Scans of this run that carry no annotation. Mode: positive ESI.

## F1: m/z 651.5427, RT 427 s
351.2498|100
352.2534|21
323.2547|12
353.2575|2
355.1927|2
324.2576|2

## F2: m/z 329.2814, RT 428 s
95.0835|100
240.2678|85
109.1008|62
91.0535|61
135.1167|45
81.0702|35
121.1006|35
107.0855|25
123.1164|19
149.1328|18
93.0688|16
122.1096|13
96.0885|12
165.0928|9
97.0629|8
94.0546|8
136.1193|8
251.2360|8
77.0383|7
105.0684|7
108.0814|6
163.1463|6
113.0929|6
98.9845|5
190.1015|5

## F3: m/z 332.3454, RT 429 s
240.2683|100
91.0537|57
241.2692|14
92.0559|10
119.0854|8
98.9745|3
95.0827|3
173.1364|2
242.2715|2
207.0555|2
257.2256|2

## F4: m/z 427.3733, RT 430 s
165.0911|100
205.1232|28
151.0755|24
339.2199|22
137.0936|10
166.0936|10
191.1081|9
410.3088|9
357.2327|7
147.1154|6
340.2299|6
123.0434|6
137.0573|6
303.1847|5
135.0810|5
95.0859|5
358.2311|5
190.0985|5
152.0757|5
177.0916|5
149.0993|5
271.2068|4
133.1033|4
109.0684|4
109.1015|4
357.2034|4
321.2186|4
271.1877|4
366.3083|4
269.1801|3
165.0539|3
243.1392|3
285.1730|3
309.2783|3
197.1911|3
175.1056|3

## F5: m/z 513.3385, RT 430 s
341.3033|100
342.3067|24
155.0085|20
98.9823|12
173.0219|8
341.2478|6
343.3056|5
267.2698|5
178.0531|4
249.2554|4
229.0437|4
85.0974|3
256.2585|3
453.3135|3
205.1998|3
110.0540|3
450.3239|3
109.0993|3
349.1637|3
133.0656|3
511.3389|3
339.2188|3
296.1667|3
283.2633|2
168.0996|2
215.2013|2
311.0875|2
511.2566|2
243.2115|2
97.1031|2
161.1022|2
227.1734|2
417.2094|2

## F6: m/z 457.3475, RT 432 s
165.0897|100
321.2762|61
455.3137|28
189.1620|21
187.1499|19
159.1158|17
322.2730|16
121.0991|14
271.2089|14
137.0606|14
181.1214|14
201.1693|14
191.1763|13
149.0907|13
175.1401|13
247.0601|12
177.0903|11
245.0414|11
131.0887|10
339.2173|10
107.0836|10
269.0157|10
397.3011|10
379.3130|10
185.1305|9
166.0957|9
179.0742|9
215.1832|9
133.0973|9
295.1991|8
234.1590|8
398.1814|8
219.0340|8
353.2748|8
137.0934|8
93.0650|8

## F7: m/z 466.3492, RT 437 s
294.3143|100
312.3255|26
295.3194|25
165.0899|8
155.0095|6
392.2913|5
313.3297|3
448.3179|3
463.2996|3
296.3215|2
166.0945|2

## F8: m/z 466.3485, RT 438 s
294.3156|100
312.3263|20
295.3192|19
392.2924|5
165.0907|5
155.0102|4
313.3332|4
448.3169|3
296.3219|2

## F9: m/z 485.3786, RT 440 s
321.2751|100
322.2816|23
213.0861|13
165.0903|10
445.2753|8
482.3573|6
479.2422|5
187.0665|5
384.2296|5
483.3447|4
176.9886|4
170.0553|4
355.2193|4
144.0775|4
319.2654|4
164.1497|3

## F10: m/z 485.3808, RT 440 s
321.2755|100
322.2806|17
483.3392|7
165.0912|6
95.0481|6
187.0723|6
445.2753|5
373.2245|5
323.2824|5
119.0833|4
199.0438|4
160.0763|4
482.3493|4
133.1015|3
257.0623|3
176.9895|3
109.1058|3
188.0662|3
131.0834|3
234.0202|3
134.0661|3
197.0831|3

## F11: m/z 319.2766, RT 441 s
113.0589|100
165.0909|84
95.0475|45
137.0961|26
131.0858|20
119.0839|17
107.0842|14
145.0999|12
166.0922|12
91.0537|10
135.1149|9
95.0843|8
171.1140|8
109.1011|7
105.0701|7
153.0902|7
93.0660|6
147.1160|6
115.0527|6
157.1046|6
159.1155|6
114.0621|6
219.2170|5
121.0993|5
117.0681|5
139.0746|5
155.0860|5
143.0860|5
138.0954|4
96.0499|4
205.1562|4
109.0644|4
106.0712|4
205.1234|4
217.1957|4
243.2042|4

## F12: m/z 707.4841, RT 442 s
649.4463|100
373.2335|43
649.4045|36
359.2623|28
296.2111|26
420.3153|24
369.2411|24
395.2443|23
705.4584|23
650.4521|22
165.0897|20
301.1149|18
104.0395|17
114.0890|17
180.0960|17
597.4826|17
277.2176|17
143.1107|16
351.2128|16
108.0797|16
211.1985|16

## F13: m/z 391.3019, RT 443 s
137.0590|100
177.0905|66
165.0910|37
191.1073|25
163.0756|16
178.0936|8
138.0633|8
166.0942|6
109.0633|4
192.1118|4
205.1208|3
149.0939|3
373.2706|2
137.0939|2
161.0988|2
189.0893|2
121.1040|2
164.0802|2

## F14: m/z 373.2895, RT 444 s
177.0899|100
137.0578|51
191.1051|32
215.1803|26
163.0744|23
147.1181|23
309.2549|18
159.1157|15
119.0873|14
105.0682|13
355.2699|13
247.9341|11
135.0850|10
145.1003|10
173.1341|10
201.1615|9
261.1823|9
329.1962|9
235.1727|9
199.1453|9
239.1804|8
108.0853|8
192.1117|8
169.1027|8
213.1632|8
161.1006|8
212.9152|8
157.1005|7
149.1265|7
161.1270|7
175.1127|7
243.1756|7
134.1181|7
121.0638|6
185.0226|6
293.2269|6

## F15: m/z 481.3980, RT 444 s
144.0803|100
165.0913|34
203.1176|23
321.2752|11
145.0835|10
132.0783|7
156.0778|6
132.0665|5
395.2553|5
350.2962|5
319.2569|4
447.2036|4
327.1591|4
479.3065|4
166.0477|4
396.2537|4
205.1212|4
109.1026|4
137.0976|4
203.0191|3
225.0843|3
325.1676|3
185.1084|3
179.1050|3
173.1326|3
204.1236|3
309.1484|3
186.0910|3
175.0890|2
174.0833|2
160.0820|2
478.3326|2
178.0814|2
135.1228|2
233.2216|2
277.2470|2

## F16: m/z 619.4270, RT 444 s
540.0047|100
477.9880|40
558.0137|32
393.9707|22
475.9937|22
455.9866|19
413.9771|13
331.9547|13
415.9720|13
561.3948|9
351.9606|7
289.9414|7
541.0063|6
353.9532|6
457.9858|6
269.9384|5
373.9609|4
287.9474|4
329.9580|4
290.9298|4
493.9976|4
478.9850|4
371.9694|4
333.9481|4
291.9394|4
245.9362|4
352.9491|4
311.9448|4
395.9688|3
309.9532|3
125.9904|3
411.9814|3
559.0197|3
292.9251|2
349.9657|2
204.9734|2

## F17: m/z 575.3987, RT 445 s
517.3690|100
518.3703|24
261.1438|7
149.1251|6
573.2737|6
573.3493|6
395.2344|6
387.1734|6
518.2755|6
304.1412|6
473.3275|6
137.0466|5
230.0813|5
518.3218|5
519.3787|5
311.1020|4

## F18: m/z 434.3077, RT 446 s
136.0383|100
154.0481|36
141.1257|16
123.1159|11
276.1606|9
147.1137|8
109.0997|8
416.2784|7
95.0845|7
253.2525|7
137.0432|7
155.0505|6
245.2257|6
135.1164|5
179.1432|5
133.1027|5
105.0687|4
398.2750|4
235.2429|4
108.0457|4
124.1187|3
199.1140|3
81.0719|3
165.1292|3
161.1294|3
95.0339|3
282.2513|3
263.2335|3
138.0516|3
179.1795|2
299.2603|2
107.0843|2
175.1502|2
165.1612|2
215.1856|2
431.3553|2

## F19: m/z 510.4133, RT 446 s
184.0719|100
104.1057|43
124.9989|26
508.3723|13
181.0244|11
240.0994|7
185.0762|5
105.1096|4
86.0950|4
98.9806|3
155.0077|2
256.2616|2

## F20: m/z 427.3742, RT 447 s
165.0905|100
205.1210|11
166.0942|10
137.0956|6
109.1003|3
163.0763|2
191.1056|2

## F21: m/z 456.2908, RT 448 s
438.2611|100
439.2651|35
134.0240|35
165.0947|33
149.0970|30
203.1829|26
135.1166|23
438.2122|20
213.1620|20
355.2047|19
133.0991|17
199.1505|15
259.2376|15
303.2303|14
131.0813|14
166.0880|14
255.2067|13
95.0848|13
176.9838|13
187.1496|13
201.1623|13
163.1127|13
273.1345|12
97.0989|12

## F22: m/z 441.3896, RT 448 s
165.0907|100
163.1479|10
205.1223|10
203.1786|9
159.1156|8
149.0947|8
147.1145|8
137.0948|7
163.1100|7
109.1010|7
201.1689|7
187.1512|6
135.1150|6
121.0985|6
149.1277|6
189.0956|6
423.3629|6
95.0835|6
173.1324|5
189.1647|5
175.0765|5
164.0868|5
145.0990|5
166.0960|5
177.1285|5
439.3114|4
177.0869|4
215.1795|4
176.1523|4
245.1533|4
151.0728|4
231.1359|4
161.1350|4
191.1834|4
191.1009|3
136.0836|3

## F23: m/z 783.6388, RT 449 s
485.3584|100
486.3625|31
484.3505|30
487.3658|5
321.2756|3

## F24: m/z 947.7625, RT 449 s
485.3580|100
484.3510|84
486.3623|29
487.3610|5
483.3453|4
321.2746|3

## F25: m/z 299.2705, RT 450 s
123.1159|100
95.0847|91
109.1001|81
107.0847|69
141.1270|54
81.0682|50
133.1010|47
119.0852|38
105.0696|34
147.1168|32
91.0528|32
245.2257|22
169.1604|21
253.2520|21
183.1747|20
79.0522|19
93.0699|18
121.1002|17
235.2413|17
97.0999|16
161.1329|15
175.1471|14
97.0643|14
96.0883|13
137.1315|10
189.1635|10
124.1185|10
149.1325|10
263.2346|9
163.1485|9
110.1032|9
219.2104|9
108.0887|7
82.0725|7
142.1280|7
197.1912|7

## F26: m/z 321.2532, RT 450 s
113.0572|100
107.0840|80
145.0992|73
93.0675|71
217.1108|52
185.1313|51
95.0472|50
135.1217|46
131.0830|45
205.0406|41
161.1347|40
215.1828|38
91.0532|37
187.0571|37
243.2073|37
201.1149|34
174.1388|33
263.1480|31
143.0826|30
121.0633|30
158.1056|30
120.0895|30
147.1196|29
129.0693|28
237.1801|28
159.0321|27
237.1363|26
191.1822|25
96.0565|23
151.1122|23
208.0926|23
114.0599|23
119.0881|23
134.0979|23
141.0680|23
209.1197|23

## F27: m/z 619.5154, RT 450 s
321.2393|100
322.2427|21
323.2456|2

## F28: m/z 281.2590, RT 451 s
95.0843|100
109.1005|67
107.0847|63
105.0688|45
133.1006|44
81.0688|38
123.1155|35
93.0684|30
121.1000|29
91.0534|29
119.0843|22
147.1156|19
79.0521|18
135.1157|11
97.1004|10
109.0656|10
141.1287|9
163.1478|9
165.1283|8
97.0617|8
245.2260|8
96.0880|7
161.1297|7
123.0764|7
151.1130|7
108.0873|7
124.1198|6
148.1193|6
197.1915|6
120.0896|6
137.0972|5
169.1605|5
106.0736|5
183.1738|5
85.0628|5
162.1318|5

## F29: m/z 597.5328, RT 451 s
299.2575|100
141.1264|31
253.2523|22
281.2471|22
300.2611|19
263.2368|19
245.2262|17
123.1158|7
235.2417|5
109.0996|5
254.2561|5
111.1155|5
282.2502|5
264.2401|4
97.0996|4
179.1421|4
165.1269|3
246.2306|3
95.0840|3
161.1319|3
193.1579|3
147.1162|3
107.0839|3
175.1474|3
142.1294|3
133.0998|3
151.1104|3
181.1583|3
169.1576|3
125.1313|2
179.1792|2
163.1479|2
189.1633|2
149.1317|2
137.1318|2
207.1737|2

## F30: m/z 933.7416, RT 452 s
635.4537|100
636.4573|38
355.2149|25
373.2258|14
637.4600|8
337.2047|5
356.2191|5
374.2291|2

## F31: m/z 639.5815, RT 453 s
299.2572|100
141.1263|33
253.2516|28
263.2363|25
281.2474|25
245.2256|23
300.2613|19
323.2930|16
121.1003|13
135.1160|12
123.1158|12
343.2209|11
109.0999|11
287.2719|10
95.0846|10
175.1472|8
133.1005|8
147.1154|7
149.1321|7
111.1161|7
161.1320|7
97.0995|7
107.0845|7
355.2144|6
235.2417|6
254.2551|5
189.1632|5
163.1473|5
179.1413|5
305.2835|5
282.2503|5
193.1579|5
179.1789|4
165.1260|4
137.1315|4
181.1567|4

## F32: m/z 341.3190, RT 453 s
95.0845|100
107.0847|84
121.1006|78
93.0687|74
109.0994|68
133.0999|62
135.1155|62
105.0687|57
91.0535|54
119.0841|45
147.1163|29
337.2048|22
161.1336|20
175.1478|18
81.0684|18
123.1165|18
149.1312|16
205.1937|13
122.1020|11
189.1629|11
191.1782|10
287.2741|10
97.0650|9
136.1197|9
245.2274|8
321.2076|8
137.0955|7
79.0521|6
117.0687|6
131.0844|6
338.2119|6
177.1618|6
217.0746|6
96.0867|6
159.1129|5
110.1025|5

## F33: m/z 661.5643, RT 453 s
321.2393|100
322.2429|19
363.2862|15
364.2892|3

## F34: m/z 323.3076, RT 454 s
95.0842|100
121.0996|63
109.0997|59
93.0694|54
107.0836|54
105.0699|51
135.1162|48
91.0534|47
133.0997|36
119.0839|35
147.1154|28
161.1290|23
123.1159|18
149.1325|17
81.0677|16
97.0990|13
175.1466|12
137.1275|10
95.0482|10
79.0527|9
163.1484|9
111.1156|8
113.0576|8
97.0647|8
148.1206|8
305.2872|8
177.1628|8
109.0644|8
287.2702|8
134.1023|7
189.1632|6
110.1010|6
205.1968|6
162.1325|6
122.1030|6
94.0737|5

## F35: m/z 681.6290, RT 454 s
323.2945|100
287.2729|70
135.1162|65
121.0994|61
305.2840|44
95.0846|39
109.0996|39
149.1313|33
175.1476|32
161.1315|30
123.1155|26
133.1002|24
147.1161|24
107.0843|23
324.2990|23
205.1952|23
191.1788|22
189.1635|21
177.1639|18
137.1315|14
119.0847|14
219.2113|14
93.0679|13
151.1476|13
288.2770|13
163.1481|13
165.1641|12
247.2407|11
306.2874|11
105.0689|10
203.1790|9
97.1000|8
179.1778|8
111.1167|7
245.2245|7
363.2879|6

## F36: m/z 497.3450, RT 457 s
155.0095|100
98.9829|42
173.0215|10
229.0466|8
497.3512|6
165.0896|6
156.0123|4
184.0724|2
190.9651|2
495.3328|2
116.9896|2

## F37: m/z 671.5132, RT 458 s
373.2343|100
374.2390|18
321.2411|15
375.2356|3
322.2366|3

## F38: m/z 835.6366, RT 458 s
485.3576|100
484.3520|48
373.2357|42
486.3578|24
355.2140|14
491.2051|12
374.2296|10
155.0716|10
479.2475|8
321.2669|8
483.3413|8
537.3002|7
184.0742|7
494.3075|7
373.1848|6
535.2670|6
356.2335|6
487.3515|6
99.0487|5
101.0621|4

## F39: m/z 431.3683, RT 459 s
151.0748|100
177.0896|28
203.1063|15
152.0786|9
191.1080|9
217.1197|8
165.0875|7
189.0934|6
413.3441|5
95.0852|5
123.0811|4
135.0792|4
159.1192|4
371.1845|4
178.0943|3
213.1244|3
190.0946|3
231.1402|3
147.1142|3
204.1058|2
145.1003|2
161.1328|2
149.0962|2
188.0838|2
123.1042|2
201.1637|2
245.1528|2

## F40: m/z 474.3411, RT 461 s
196.0599|100
178.0493|45
160.0387|12
134.0575|8
197.0653|6
153.0410|4
179.0537|3
165.0887|3
132.0444|3

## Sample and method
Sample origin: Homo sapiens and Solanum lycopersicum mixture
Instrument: maXis
Preparation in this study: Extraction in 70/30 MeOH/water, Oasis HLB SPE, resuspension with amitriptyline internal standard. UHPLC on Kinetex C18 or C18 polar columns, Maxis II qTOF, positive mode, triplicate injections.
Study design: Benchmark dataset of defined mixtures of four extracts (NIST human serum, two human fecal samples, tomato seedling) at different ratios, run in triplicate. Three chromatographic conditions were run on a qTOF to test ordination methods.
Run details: material: mixture of human serum (NIST SRM 1950), human fecal extracts and tomato seedling extract; serum percent: 0; extract: 70/30 methanol/water, SPE Oasis HLB
Title: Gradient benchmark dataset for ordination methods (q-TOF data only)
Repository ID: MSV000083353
